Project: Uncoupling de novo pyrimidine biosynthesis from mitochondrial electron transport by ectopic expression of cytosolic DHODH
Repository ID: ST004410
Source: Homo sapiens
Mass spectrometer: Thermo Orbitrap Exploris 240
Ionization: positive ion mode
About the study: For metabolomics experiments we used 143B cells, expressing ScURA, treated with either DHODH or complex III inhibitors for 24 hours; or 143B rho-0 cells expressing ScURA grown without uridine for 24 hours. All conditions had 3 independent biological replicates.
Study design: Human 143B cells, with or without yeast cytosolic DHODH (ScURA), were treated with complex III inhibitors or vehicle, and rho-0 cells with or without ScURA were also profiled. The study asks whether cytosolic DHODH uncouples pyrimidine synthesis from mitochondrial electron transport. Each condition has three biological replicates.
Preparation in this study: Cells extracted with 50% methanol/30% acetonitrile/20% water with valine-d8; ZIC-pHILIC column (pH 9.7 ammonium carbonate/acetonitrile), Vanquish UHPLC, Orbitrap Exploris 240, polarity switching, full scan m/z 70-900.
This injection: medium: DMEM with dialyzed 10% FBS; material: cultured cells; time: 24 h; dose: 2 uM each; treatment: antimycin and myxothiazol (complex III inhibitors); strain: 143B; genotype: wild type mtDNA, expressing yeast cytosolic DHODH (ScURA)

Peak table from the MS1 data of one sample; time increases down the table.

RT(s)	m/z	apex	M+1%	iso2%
541	352.935	6.4e4	-	-
541	454.958	6.1e4	-	-
542	398.953	1.9e5	-	-
542	258.663	1.8e5	36	-
542	528.839	1.1e5	-	-
542	120.966	1.0e5	-	-
543	338.886	1.1e5	-	-
543	776.878	8.5e4	-	-
543	173.056	7.8e4	-	-
543	245.057	7.4e4	-	-
543	546.812	6.9e4	-	-
544	191.066	1.1e6	7	-
544	198.953	4.4e5	-	-
544	460.825	2.9e5	-	-
544	430.862	2.6e5	-	-
544	358.876	1.8e5	-	-
544	213.048	1.7e5	-	-
544	220.935	9.2e4	-	-
544	338.902	8.2e4	-	-
544	436.866	6.4e4	-	-
545	283.019	6.4e5	8	-
545	237.016	3.3e5	-	-
545	142.948	2.6e5	-	-
545	225.016	9.4e4	-	-
545	618.701	9.2e4	-	-
545	416.874	6.8e4	-	-
546	243.026	8.0e5	9	-
546	313.030	4.3e5	7	-
546	261.037	3.9e5	-	-
546	209.059	1.5e5	-	-
546	365.106	7.7e4	-	-
547	273.037	5.9e5	8	-
547	219.005	5.0e5	-	-
547	240.925	1.6e5	-	-
547	262.907	1.2e5	-	-
547	330.073	6.8e4	-	-
547	436.879	6.4e4	-	-
548	618.450	3.3e5	-	-
548	291.048	7.2e4	-	-
548	708.224	6.1e4	-	-
